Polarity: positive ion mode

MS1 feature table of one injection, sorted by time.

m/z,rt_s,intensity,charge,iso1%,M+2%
418.247,240,5.8e1,-,-,-
441.120,240,5.2e1,-,-,-
425.157,241,7.7e1,-,-,-
208.148,241,5.3e1,-,-,-
225.156,241,4.6e1,-,-,-
189.133,241,4.1e1,-,-,-
158.008,243,1.2e2,-,-,-
757.214,246,6.7e1,-,-,-
128.956,246,7.5e1,-,-,-
154.993,249,5.3e1,-,-,-
207.072,249,6.2e1,-,-,-
102.017,251,5.3e1,-,-,-
154.996,252,4.2e1,-,-,-
648.077,255,1.1e2,1,49,-
162.059,255,7.5e1,-,-,-
619.126,255,3.9e1,-,-,-
434.123,255,7.0e1,-,-,-
417.077,256,6.6e1,-,-,-
127.045,256,5.4e1,-,-,-
340.162,256,8.0e1,-,-,-
449.107,257,5.1e1,-,-,-
186.962,258,8.3e1,-,-,-
537.213,259,3.9e1,-,-,-
625.177,259,8.3e1,1,44,-
237.198,260,8.4e1,-,-,-
154.997,260,4.2e1,-,-,-
575.178,261,1.1e2,-,-,-
315.142,262,4.2e1,-,-,-
154.993,263,4.3e1,-,-,-
421.121,263,1.5e2,-,-,-
443.301,264,1.8e2,1,24,-
422.119,264,4.3e1,-,-,-
512.209,265,8.6e1,-,-,-
512.199,266,7.9e1,-,-,-
205.048,266,5.2e1,-,-,-
130.069,266,1.2e2,-,-,-
421.021,266,8.5e1,-,-,-
504.019,266,4.9e1,-,-,-
422.021,266,4.3e1,-,-,-
208.087,267,9.5e1,-,-,-
206.054,267,4.9e1,-,-,-
224.085,267,4.1e1,-,-,-
110.100,267,3.8e1,-,-,-
154.993,271,3.9e1,-,-,-
411.167,272,4.6e1,-,-,-
440.112,273,1.7e2,-,-,-
826.301,273,8.7e1,1,60,-
165.132,273,7.8e1,1,13,-
189.133,273,6.1e1,-,-,-
575.180,274,4.6e1,-,-,-
528.057,276,6.2e1,-,-,-
102.017,276,6.3e1,-,-,-
111.984,277,4.1e1,-,-,-
186.963,278,9.1e1,-,-,-
783.304,282,6.5e1,-,-,-
374.147,283,4.1e1,-,-,-
512.205,283,5.1e1,-,-,-
186.961,285,7.8e1,-,-,-
130.069,285,5.9e1,-,-,-
558.284,286,5.9e1,1,43,-
111.986,286,4.0e1,-,-,-
457.115,287,1.4e2,1,33,15
450.200,287,1.1e2,-,-,-
325.110,287,4.6e1,-,-,-
464.215,287,4.5e1,-,-,-
155.076,287,1.3e2,-,-,-
257.108,287,1.1e2,-,-,-
473.073,287,1.1e2,-,-,-
355.119,287,8.7e1,-,-,-
454.058,287,5.0e1,-,-,-
123.047,288,5.7e1,-,-,-
111.022,288,7.1e1,-,-,-
186.964,289,8.6e1,-,-,-
392.048,292,1.8e2,-,-,-
527.175,292,1.8e2,1,27,17
350.012,292,1.4e2,-,-,-
719.105,292,1.2e2,-,-,-
394.024,292,9.3e1,-,-,-
351.017,292,9.0e1,-,-,-
229.981,292,7.5e1,-,-,-
619.068,292,7.3e1,-,-,-
1048.188,292,4.3e1,-,-,-
681.161,292,1.6e2,1,34,-
517.133,292,1.5e2,-,-,-
1385.278,292,1.4e2,1,82,41
1414.226,292,1.2e2,-,-,-
379.047,292,1.2e2,-,-,-
1073.154,292,9.9e1,-,-,-
527.100,292,9.2e1,-,-,-
1413.224,292,7.8e1,-,-,-
413.017,292,7.2e1,-,-,-
733.088,292,7.1e1,-,-,-
545.129,292,7.1e1,-,-,-
207.296,292,6.8e1,-,-,-
1060.166,292,6.7e1,-,-,-
663.115,292,6.4e1,-,-,-
503.118,292,5.6e1,-,-,-
369.102,292,5.3e1,-,-,-
426.164,292,5.2e1,-,-,-
440.011,292,5.1e1,-,-,-
331.122,292,4.9e1,-,-,-
700.631,292,4.9e1,-,-,-
437.037,292,4.2e1,-,-,-
397.022,292,3.8e1,-,-,-
679.147,293,1.6e2,-,-,-
633.108,293,1.4e2,-,-,-
363.072,293,1.3e2,-,-,-
339.075,293,1.0e2,-,-,-
987.195,293,9.1e1,-,-,-
739.079,293,8.0e1,-,-,-
327.078,293,7.7e1,-,-,-
373.084,293,6.6e1,-,-,-
601.065,293,5.4e1,-,-,-
367.020,293,4.3e1,-,-,-
438.040,293,4.0e1,-,-,-
412.015,293,7.8e1,-,-,-
531.107,293,4.7e1,-,-,-
809.316,293,4.1e1,-,-,-
384.116,293,3.9e1,-,-,-
825.306,294,4.3e1,-,-,-
469.182,295,1.2e2,-,-,-
550.015,296,6.7e1,-,-,-
469.052,296,6.5e1,-,-,-
251.190,296,5.4e1,-,-,-
365.175,296,1.3e2,-,-,-
254.091,296,1.3e2,-,-,-
416.138,296,9.0e1,-,-,-
132.052,296,7.1e1,-,-,-
889.073,296,4.3e1,-,-,-
561.163,296,4.0e1,-,-,-
339.079,297,9.8e1,-,-,-
394.004,297,7.3e1,-,-,-
679.141,297,4.9e1,1,44,-
860.125,297,4.4e1,-,-,-
698.190,297,1.4e2,-,-,-
1075.158,297,1.1e2,1,39,-
719.098,297,8.3e1,-,-,-
703.149,297,8.2e1,-,-,-
372.136,297,7.7e1,-,-,-
890.079,297,7.4e1,1,40,47
739.082,297,6.0e1,1,38,-
1046.199,297,5.1e1,1,35,-
699.182,297,4.7e1,-,-,-
365.048,298,1.5e2,-,-,-
209.077,298,6.6e1,-,-,-
733.079,298,6.2e1,-,-,-
209.158,300,4.4e1,-,-,-
207.072,303,1.1e2,-,-,-
341.140,303,6.0e1,-,-,-
191.040,303,4.6e1,-,-,-
154.996,303,4.3e1,-,-,-
182.195,304,1.2e2,1,21,-
102.020,305,5.2e1,-,-,-
102.017,306,5.8e1,-,-,-
573.272,306,4.4e1,-,-,-
612.112,306,3.8e1,-,-,-
191.145,307,5.0e1,-,-,-
502.060,311,4.5e1,-,-,-
124.116,311,1.5e2,-,-,-
400.148,311,9.5e1,-,-,-
847.245,311,9.4e1,-,-,-
188.116,312,1.1e2,-,-,-
408.113,312,1.1e2,-,-,-
204.095,312,8.5e1,1,21,-
238.099,312,7.3e1,-,-,-
522.025,312,4.6e1,-,-,-
209.159,313,7.7e1,-,-,-
981.347,313,4.5e1,-,-,-
472.159,315,4.5e1,-,-,-
154.993,315,5.4e1,-,-,-
799.305,319,3.8e1,1,63,-
747.318,319,7.4e1,-,-,-
823.339,320,5.5e1,-,-,-
839.329,321,1.1e2,1,47,-
502.170,323,1.0e2,1,32,-
207.071,325,9.1e1,1,14,-
592.177,325,1.7e2,1,49,18
1202.385,325,1.1e2,-,-,-
624.227,325,6.0e1,-,-,-
615.172,325,4.3e1,-,-,-
610.213,326,6.2e1,-,-,-
631.136,326,4.1e1,-,-,-
154.991,327,5.1e1,-,-,-
111.987,330,4.4e1,-,-,-
102.017,334,5.5e1,-,-,-
182.979,334,4.2e1,-,-,-
113.969,335,1.3e2,-,-,-
575.182,338,4.7e1,-,-,-
154.996,339,5.3e1,-,-,-
111.987,340,4.3e1,-,-,-
141.964,341,9.6e1,-,-,-
665.281,343,8.3e1,-,-,-
777.331,343,5.7e1,-,-,-
207.072,344,5.2e1,-,-,-
603.278,345,7.1e1,1,57,-
457.215,345,6.3e1,-,-,-
809.317,345,8.7e1,1,47,30
370.130,345,4.8e1,-,-,-
309.234,346,4.2e1,-,-,-
809.324,347,7.7e1,-,-,-
141.964,348,8.9e1,-,-,-
154.993,349,5.0e1,-,-,-
182.981,350,4.7e1,-,-,-
979.186,353,4.4e1,-,-,-
876.280,353,1.6e2,-,-,-
252.115,353,1.3e2,-,-,-
878.280,353,5.6e1,-,-,-
899.234,353,5.0e1,-,-,-
1009.141,353,4.6e1,-,-,-
170.105,353,3.9e1,-,-,-
218.110,354,1.8e2,-,-,-
478.126,354,1.0e2,-,-,-
502.084,354,8.1e1,1,24,-
524.133,354,8.0e1,-,-,-
955.233,354,6.6e1,-,-,-
531.041,354,6.4e1,-,-,-
420.151,354,6.0e1,-,-,-
891.271,354,4.9e1,-,-,-
202.132,354,1.5e2,-,-,-
536.046,354,7.9e1,-,-,-
516.069,354,7.4e1,-,-,-
766.143,354,6.4e1,-,-,-
380.157,354,5.1e1,-,-,-
186.138,354,5.0e1,-,-,-
892.296,354,4.3e1,-,-,-
672.148,354,4.1e1,-,-,-
837.345,355,1.5e2,1,48,-
414.163,355,1.4e2,-,-,-
434.076,355,1.3e2,-,-,-
454.087,355,5.5e1,-,-,-
535.052,355,4.7e1,-,-,-
449.087,355,4.3e1,1,37,-
714.288,355,6.7e1,-,-,-
523.134,355,4.9e1,-,-,-
474.169,356,4.2e1,-,-,-
635.275,358,5.4e1,1,64,-
325.115,360,6.4e1,-,-,-
154.994,361,6.6e1,-,-,-
102.017,366,4.8e1,-,-,-
543.207,367,9.5e1,-,-,-
111.986,369,4.6e1,-,-,-
517.174,370,5.5e1,-,-,-
575.180,371,9.7e1,1,48,-
141.963,371,9.1e1,-,-,-
535.185,371,6.3e1,1,27,-
102.017,371,5.6e1,-,-,-
824.340,371,4.7e1,1,39,13
575.174,377,8.7e1,-,-,-
544.211,377,8.2e1,-,-,-
186.963,378,1.1e2,-,-,-
525.196,381,6.7e1,-,-,-
191.149,381,4.2e1,1,21,-
158.008,386,1.1e2,-,-,-
128.956,388,1.0e2,-,-,-
141.964,388,9.2e1,-,-,-
111.987,392,4.1e1,-,-,-
182.983,392,4.7e1,-,-,-
169.984,395,3.9e1,-,-,-
154.994,396,5.2e1,-,-,-
111.987,400,4.4e1,-,-,-
154.996,407,5.2e1,-,-,-
111.987,415,4.8e1,-,-,-
141.964,416,9.1e1,-,-,-
154.996,417,5.8e1,-,-,-
158.008,422,1.2e2,-,-,-
110.021,422,5.8e1,-,-,-
159.971,426,4.2e1,-,-,-
154.993,428,5.8e1,-,-,-
143.044,429,3.9e1,-,-,-
130.012,430,8.5e1,-,-,-
163.044,431,4.6e1,-,-,-
182.983,436,4.4e1,-,-,-
154.996,438,6.1e1,-,-,-
130.971,442,1.5e2,-,-,-
112.020,442,5.8e1,-,-,-
102.018,443,6.1e1,-,-,-
111.987,444,4.6e1,-,-,-
128.956,446,1.0e2,-,-,-
156.975,447,3.9e1,-,-,-
169.984,453,3.8e1,-,-,-
182.981,463,5.4e1,-,-,-
102.016,464,4.3e1,-,-,-
182.982,468,5.1e1,-,-,-
111.988,470,4.7e1,-,-,-
102.017,471,5.2e1,-,-,-
186.963,479,1.3e2,-,-,-
518.107,479,5.6e1,-,-,-
317.058,479,4.1e1,-,-,-
154.995,479,5.8e1,-,-,-
482.229,480,6.7e1,-,-,-
171.998,481,4.3e1,-,-,-
159.971,481,3.8e1,-,-,-
154.991,482,5.3e1,-,-,-
182.981,485,5.7e1,-,-,-
169.983,489,3.9e1,-,-,-
186.963,491,1.3e2,-,-,-
111.987,493,4.7e1,-,-,-
228.202,493,6.9e1,-,-,-
156.979,494,4.1e1,-,-,-
154.995,495,6.0e1,-,-,-
158.008,498,1.1e2,-,-,-
102.019,501,4.6e1,-,-,-
154.994,502,5.8e1,-,-,-
228.205,504,4.6e1,-,-,-
130.013,506,8.9e1,-,-,-
182.986,506,4.7e1,-,-,-
154.992,511,5.7e1,-,-,-
102.016,516,4.1e1,-,-,-
141.965,516,8.3e1,-,-,-
169.984,518,4.6e1,-,-,-
182.982,523,4.7e1,-,-,-
159.970,527,3.9e1,-,-,-
154.993,528,5.7e1,-,-,-
169.986,532,3.8e1,1,21,-
366.045,536,4.5e1,-,-,-
474.252,537,1.7e2,1,32,-
267.127,537,1.4e2,-,-,-
432.241,537,1.2e2,-,-,-
409.167,537,8.9e1,1,23,-
425.142,537,7.4e1,1,27,-
281.107,537,6.0e1,-,-,-
487.104,537,5.0e1,-,-,-
466.223,537,1.2e2,1,35,-
488.267,537,5.2e1,-,-,-
826.249,537,3.8e1,-,-,-
121.069,538,1.3e2,1,17,-
486.102,538,8.4e1,-,-,-
369.176,538,5.7e1,-,-,-
182.983,540,4.5e1,-,-,-
419.228,544,8.0e1,-,-,-
486.100,546,5.6e1,-,-,-
267.131,547,7.5e1,-,-,-
111.988,547,5.1e1,-,-,-
425.136,548,4.9e1,-,-,-
486.104,550,4.4e1,-,-,-
154.995,555,5.5e1,-,-,-
425.143,555,4.3e1,-,-,-
409.167,556,4.4e1,-,-,-
288.296,557,4.3e1,-,-,-
267.130,560,5.1e1,-,-,-
389.188,560,4.4e1,-,-,-
242.290,562,1.1e2,1,28,-
141.965,562,8.4e1,-,-,-
474.256,562,6.6e1,1,43,-
182.980,563,4.6e1,-,-,-
182.984,567,4.9e1,-,-,-
111.986,577,4.6e1,-,-,-
154.995,580,6.9e1,-,-,-
111.987,583,4.5e1,-,-,-
184.990,586,3.8e1,-,-,-
242.290,587,8.1e1,-,-,-
139.992,592,4.4e1,-,-,-
139.995,594,4.0e1,-,-,-
184.991,604,3.8e1,-,-,-
184.987,612,3.8e1,-,-,-
139.994,613,4.1e1,-,-,-
128.956,613,7.0e1,-,-,-
154.993,614,5.6e1,-,-,-
186.962,620,1.1e2,-,-,-
354.289,621,4.4e1,-,-,-
184.985,621,3.9e1,-,-,-
186.964,624,1.1e2,-,-,-
169.987,624,4.2e1,-,-,-
141.963,627,7.2e1,-,-,-
154.991,633,5.8e1,-,-,-
202.132,635,4.5e1,-,-,-
184.991,638,4.1e1,-,-,-
141.966,639,7.5e1,-,-,-
182.980,639,5.5e1,-,-,-
141.967,645,7.0e1,-,-,-
354.288,645,4.1e1,-,-,-
186.964,647,9.9e1,-,-,-
154.996,650,4.6e1,-,-,-
141.964,653,7.4e1,1,8,-
139.992,657,5.2e1,-,-,-
182.981,659,5.8e1,-,-,-
141.967,661,7.6e1,-,-,-
141.964,666,8.1e1,-,-,-
110.022,667,7.6e1,-,-,-
186.965,669,9.5e1,-,-,-
186.963,675,7.9e1,-,-,-
154.997,678,4.2e1,-,-,-
154.993,683,5.1e1,-,-,-
186.962,684,8.0e1,-,-,-
184.992,685,5.0e1,-,-,-
186.965,689,7.9e1,-,-,-
128.956,692,5.0e1,-,-,-
184.994,693,5.9e1,-,-,-
182.982,697,4.9e1,-,-,-
335.278,697,4.5e1,-,-,-
141.965,698,7.6e1,-,-,-
182.978,701,5.2e1,-,-,-
149.960,702,4.1e1,-,-,-
184.991,706,5.5e1,-,-,-
366.332,707,4.3e1,-,-,-
101.074,711,3.9e1,-,-,-
396.336,712,5.9e1,-,-,-
128.955,712,4.4e1,-,-,-
366.327,713,5.9e1,-,-,-
154.994,713,4.1e1,-,-,-
